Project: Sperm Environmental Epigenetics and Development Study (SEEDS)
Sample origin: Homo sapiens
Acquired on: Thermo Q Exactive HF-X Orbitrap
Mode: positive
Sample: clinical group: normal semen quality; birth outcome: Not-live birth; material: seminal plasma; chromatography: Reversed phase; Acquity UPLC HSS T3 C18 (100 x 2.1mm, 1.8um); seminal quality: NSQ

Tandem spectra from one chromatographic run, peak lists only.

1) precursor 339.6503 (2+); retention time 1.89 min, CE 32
very strong:
226.0139
strong:
86.0967,129.1019,281.1322
medium:
295.1423,164.9270,200.0765,210.0206,129.9975,325.1260,198.0600,84.0805,311.1448,84.0444,302.7993,130.9808,182.0664,82.0285,132.1017
weak:
128.0333,196.9797,378.2008

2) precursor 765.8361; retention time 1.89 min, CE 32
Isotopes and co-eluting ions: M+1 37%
very strong:
110.0716
medium:
209.1398,60.2327,153.2229

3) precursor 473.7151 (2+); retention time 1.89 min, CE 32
very strong:
133.0609
strong:
129.1025,703.3322,244.0928
medium:
88.0398,70.0653,445.2437,132.1025,186.1242,227.0661,596.6122,316.6930,140.9580,86.0973,84.8706

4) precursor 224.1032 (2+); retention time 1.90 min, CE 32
very strong:
226.0434
weak:
228.0219,227.0410,208.0330,206.1033,210.0123,188.0926,207.0329,229.0010

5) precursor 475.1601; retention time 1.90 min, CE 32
very strong:
344.0650,300.0756
strong:
362.0752,206.0699
medium:
188.0587,186.9915,282.0684,168.9825,326.0574,110.0714,170.0495,230.9814,167.9968
weak:
224.0808,318.0914,212.9701,149.9878,248.9927,56.9655,264.0547,256.0851,150.8709

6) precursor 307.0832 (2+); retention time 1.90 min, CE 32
very strong:
130.0500,84.0445
strong:
86.0964,231.0436
medium:
177.0327,355.0777,76.0392,179.0484,235.0216,243.0434
weak:
275.5642,257.0773,162.0218,209.0068,131.0485,211.0186,130.0724,247.0730,242.5592,281.1369,142.0491,267.0575

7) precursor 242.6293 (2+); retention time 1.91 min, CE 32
very strong:
104.1070
medium:
110.0717,225.0881,86.0964,166.0730,183.9123,195.0774,84.0809
weak:
173.1289,229.0009,198.0859,156.0775,224.1028,129.1111,60.5362,227.9333,207.0751,60.5419,279.6520,197.0982,198.7886,127.8935

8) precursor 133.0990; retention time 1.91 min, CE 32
very strong:
87.1002
medium:
86.0964
weak:
90.0414

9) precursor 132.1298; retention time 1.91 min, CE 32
very strong:
86.0965
weak:
87.1003

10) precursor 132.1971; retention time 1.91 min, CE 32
very strong:
86.0965
weak:
87.1004

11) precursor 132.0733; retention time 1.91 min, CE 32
very strong:
86.0964
weak:
87.1000

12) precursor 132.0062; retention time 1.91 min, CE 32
very strong:
86.0964

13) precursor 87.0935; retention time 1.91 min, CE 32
very strong:
69.0700,70.0735,54.0059
strong:
53.0027

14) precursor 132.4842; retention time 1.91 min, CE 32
very strong:
86.0964
weak:
87.1001

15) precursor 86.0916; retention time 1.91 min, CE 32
very strong:
53.0025,69.0700

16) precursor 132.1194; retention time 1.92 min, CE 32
very strong:
86.0965
weak:
87.1003

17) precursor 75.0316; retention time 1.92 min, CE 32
very strong:
57.0339
strong:
56.9425,57.0533
medium:
58.0373,72.9372,58.0657,55.0547,58.0288,56.9656,57.0605

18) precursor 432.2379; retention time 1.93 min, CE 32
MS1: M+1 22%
very strong:
319.1540
strong:
301.1433
medium:
206.0700,188.0596
weak:
170.0490,171.0331,224.0800,189.0435,337.1667,153.0233,56.9650,302.1303,284.1152,140.0381,86.0959,432.2396,72.9595,283.1332,142.0537,84.9594,158.0482

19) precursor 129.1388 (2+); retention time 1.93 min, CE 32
very strong:
112.1122,84.0445
strong:
129.1388,84.0809
medium:
83.0694
weak:
58.0653,68.9971,57.0338,82.0651,83.0486,72.0809,111.0440,83.0585,56.0499,83.0131,101.0599,102.0912,70.0653,112.0752,113.1154,85.0289,86.0604

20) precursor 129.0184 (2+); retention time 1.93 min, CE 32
very strong:
112.1122
strong:
84.0444,84.0808,129.0182
medium:
83.0695
weak:
68.9973,58.0653,101.0596,82.0654,83.0591,83.0489,72.0809,57.0338,56.0498,101.1074,111.0437,85.0277,147.9576,55.0544,58.0291,65.3922,161.3577

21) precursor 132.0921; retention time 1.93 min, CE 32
very strong:
86.0965

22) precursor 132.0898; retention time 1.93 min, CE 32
very strong:
86.0965
weak:
87.0999

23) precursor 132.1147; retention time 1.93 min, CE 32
very strong:
86.0965

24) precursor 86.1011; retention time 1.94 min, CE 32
very strong:
69.0701,53.0027

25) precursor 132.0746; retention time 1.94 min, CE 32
very strong:
86.0965

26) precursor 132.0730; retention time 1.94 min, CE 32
very strong:
86.0965

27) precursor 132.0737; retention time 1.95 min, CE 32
very strong:
86.0965

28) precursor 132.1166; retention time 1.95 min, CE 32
very strong:
86.0964
weak:
87.0998

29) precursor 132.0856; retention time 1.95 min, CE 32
very strong:
86.0964

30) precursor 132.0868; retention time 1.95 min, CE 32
very strong:
86.0965
weak:
87.1002

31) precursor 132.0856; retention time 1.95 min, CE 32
very strong:
86.0964

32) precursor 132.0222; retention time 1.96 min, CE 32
very strong:
86.0964

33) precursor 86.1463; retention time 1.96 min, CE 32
very strong:
69.0695,53.0026
strong:
56.8142

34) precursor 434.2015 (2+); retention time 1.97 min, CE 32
very strong:
434.2016
strong:
110.0717,129.1024
medium:
84.0809,425.1979,240.1363,84.0448,360.6750,355.1622,257.1246,239.1128
weak:
425.6919,374.6694,221.1044,383.6759,222.1229,249.1000,352.1631,321.1571,120.0661,337.1523,375.1714

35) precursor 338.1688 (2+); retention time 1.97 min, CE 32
very strong:
258.1444,84.0443
strong:
129.1026,72.0810,355.1627,147.1126,218.0771,130.0871,84.0811
medium:
275.1701,102.0551,257.1628,226.0143,101.0715,181.0623,383.1552,320.6480,227.0664,431.2603,240.1354,129.0670,284.0891

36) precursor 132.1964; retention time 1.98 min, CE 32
very strong:
86.0965
weak:
87.1003

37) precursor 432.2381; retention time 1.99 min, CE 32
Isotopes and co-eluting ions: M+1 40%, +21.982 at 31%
very strong:
319.1541
strong:
301.1434
medium:
206.0708,188.0599
weak:
170.0491,171.0335,189.0434,153.0230,56.9652,140.0382,86.0971,302.1276,301.2197,224.0818,300.0937,142.0549,423.8522,185.8665,229.7595

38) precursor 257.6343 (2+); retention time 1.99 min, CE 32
very strong:
183.1128,158.1176
strong:
212.1279,84.0444,86.0964,286.1501,72.0808,367.2078,102.0550
medium:
70.0653,104.1072,304.1612,230.1381,112.0870,130.0500,117.0547,157.1082,210.1131,112.1121,144.0652,184.1114,101.0233

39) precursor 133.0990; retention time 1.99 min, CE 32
very strong:
87.1001
medium:
86.0966
weak:
88.9690,74.9529,118.9416,56.9429,100.9329,86.9527,104.9615

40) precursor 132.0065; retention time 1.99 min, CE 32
very strong:
86.0965
weak:
94.9250

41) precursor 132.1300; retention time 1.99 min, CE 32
very strong:
86.0965
weak:
87.1005,84.9084,94.0182

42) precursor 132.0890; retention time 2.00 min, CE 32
very strong:
86.0965
weak:
87.1002

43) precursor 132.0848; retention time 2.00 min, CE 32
very strong:
86.0965
weak:
87.1004

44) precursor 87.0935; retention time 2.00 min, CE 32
very strong:
69.0698
strong:
70.0734
medium:
53.0027,54.0059,78.9271

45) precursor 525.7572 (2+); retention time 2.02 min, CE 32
very strong:
525.7582
medium:
110.0716,431.2715,84.0446,101.0711
weak:
568.3337,129.1024,517.2460,227.0662,481.2353,355.1263,84.0810,404.2174,490.2413,284.6682,221.1037,129.0667,244.0941,181.0610,481.7377,197.1047,218.1512

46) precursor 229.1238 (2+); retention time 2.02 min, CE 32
very strong:
142.0866,110.0725,74.0601
strong:
84.0445,251.1507,243.1085,56.0497,166.0609,230.9983,356.1917,225.0981
medium:
210.9912,86.0965,70.0653,247.0104,234.1228,184.9125,183.1139,338.1825,116.0705,249.1348,58.0652

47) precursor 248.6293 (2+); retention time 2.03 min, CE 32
very strong:
183.1130,286.1506
strong:
84.0444,72.0809
medium:
70.0653,157.1087,203.0478,112.0871,230.1390,130.0501,385.2193
weak:
184.1141,86.0965,138.0905,227.1037,193.1132,287.1534,367.2088,155.1174,102.0547,239.1499,115.0866

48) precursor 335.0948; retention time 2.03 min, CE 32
very strong:
335.0942
weak:
179.0201,161.0110,317.2075,299.1967,110.0705,143.0011,124.9892,112.1119,95.0195,252.8603,129.1379,58.9298,84.0800

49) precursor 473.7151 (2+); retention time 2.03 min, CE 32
very strong:
133.0606
strong:
244.0931,445.2399,703.3253,129.1025,88.0386,110.0707,473.7172
medium:
197.1158,86.8909,545.0457,456.1909,313.7810,80.6865,80.1319

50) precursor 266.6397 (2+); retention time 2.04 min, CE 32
very strong:
183.1130
strong:
84.0444,286.1503,367.2074,72.0809,102.0551,304.1614
medium:
70.0652,112.0872,130.0501,184.1108,157.1077
weak:
211.1087,368.2100,403.2313,115.0872,239.1511,287.1449,248.6308,339.2133,148.0613,138.0919

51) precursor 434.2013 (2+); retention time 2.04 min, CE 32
very strong:
434.2020
strong:
110.0715,129.1025
medium:
84.0809,425.1951,360.6764,425.6896,84.0447,240.1352,257.1221,239.1142,355.1669
weak:
374.6688,222.1249,120.0662,221.1056,383.6785,368.1583,337.1512,102.0549,156.0769,375.1721

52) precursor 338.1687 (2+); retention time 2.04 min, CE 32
very strong:
84.0445,258.1447,72.0808,129.1023
strong:
147.1131,355.1610,130.0865,84.0811
medium:
102.0551,257.1601,275.1701,101.0711,227.0645,240.1340,181.0609,431.2635,284.0875,320.6519,226.1189
weak:
383.1569,259.1487,129.0670

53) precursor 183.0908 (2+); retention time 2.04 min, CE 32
very strong:
137.0793
strong:
166.0581,72.0808
medium:
244.1551,84.0445,124.0477,138.0913,86.9901,148.0477,85.0285,58.9953,120.0526,136.0757,162.1127,160.0879
weak:
123.0441,155.1173,185.0813,105.0007,55.0547,69.0336,83.0492

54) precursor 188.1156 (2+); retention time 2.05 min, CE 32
very strong:
179.0230
strong:
161.0123,130.0864,147.1133
medium:
84.0810,56.9651,143.0018,141.1026,86.9751,197.0340,74.9752,88.0394,166.0865,173.9948,86.0967,110.0245
weak:
84.9599,113.1084,69.0703,129.1036,158.1069,142.1232

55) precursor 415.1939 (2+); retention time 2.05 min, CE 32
very strong:
415.1930
strong:
286.1513
medium:
110.0714
weak:
84.0445,148.0602,209.0921,268.1431,70.0650,251.1130,112.0869,60.0447,181.0972,102.0550,115.0870,84.0796,287.1371,129.1030,133.0623,130.0499,116.0699,381.1415,482.5438

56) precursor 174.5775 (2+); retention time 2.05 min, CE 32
very strong:
128.1072
strong:
85.0284,139.0030,84.9598,160.0142,116.0703,100.9908,129.0181,58.9955,70.0653,60.0559
medium:
161.0120,162.1133,165.0090,86.9901,244.1552,146.9977,130.0981,145.9656,128.9856,132.9568,118.9634

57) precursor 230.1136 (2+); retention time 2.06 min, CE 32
very strong:
110.0593,156.5870
strong:
84.0444,175.1194,286.1515,128.0712
medium:
304.1612,82.0652,116.0705,165.5921,74.0600,196.0609,70.0651,212.1000,86.0967,120.0655,213.0868,330.1810,221.1087,102.0553,171.0766,195.0772

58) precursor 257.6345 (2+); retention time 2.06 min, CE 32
very strong:
183.1132,84.0445
strong:
286.1512,72.0809,367.2095,70.0653
medium:
102.0551,304.1623,112.0872,130.0500,184.1118,157.1093,115.0868
weak:
339.2132,158.1179,138.0910,212.1301,86.0964,287.1442,56.0499,368.2126,239.1511

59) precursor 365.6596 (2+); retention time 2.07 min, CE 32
very strong:
70.0652,185.0819,85.0286,116.0708
strong:
87.0553
medium:
88.0393,501.2346,129.1388,144.1030,84.0813,70.0291,246.0749,112.1131,138.0559,386.2143,307.0570,60.0812,83.0493,227.2233,184.0731
weak:
168.0676,196.0624

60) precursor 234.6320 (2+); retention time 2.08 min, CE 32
very strong:
84.0446
strong:
367.2091,102.0550,183.1135,112.0873,70.0655
medium:
56.0499,115.0867,148.9907,339.2154,185.1028,184.1094,72.0806,216.0559,239.1498,368.2095,217.0513
weak:
130.9793,258.1570,84.9592,157.1080,145.0493

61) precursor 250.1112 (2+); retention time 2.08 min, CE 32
very strong:
86.0964
strong:
156.0768,148.0759,110.0713
medium:
386.1326,186.0207,183.1137,287.1535,84.0445,72.0809,160.0747,184.1160,288.1551,232.0745,271.1012,286.1489,204.0504
weak:
157.1083,121.0645,185.1158,69.0695,68.3973

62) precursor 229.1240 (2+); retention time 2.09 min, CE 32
very strong:
110.0714,251.1499,74.0602,142.0863,243.1088
strong:
84.0445,166.0614,356.1926,56.0497,225.0976
medium:
234.1242,338.1803,231.0000,184.9123,210.9879,249.1347,58.0655,70.0657,86.0966,183.1146,116.0705,247.0120

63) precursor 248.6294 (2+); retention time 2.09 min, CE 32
very strong:
183.1130,286.1508
strong:
84.0445,72.0809
medium:
70.0653,157.1087,112.0870,130.0501,385.2189,367.2090,227.1034,230.1388
weak:
138.0913,184.1143,203.0491,287.1549,102.0551,268.1396,155.1188,269.1258,193.1129,239.1509
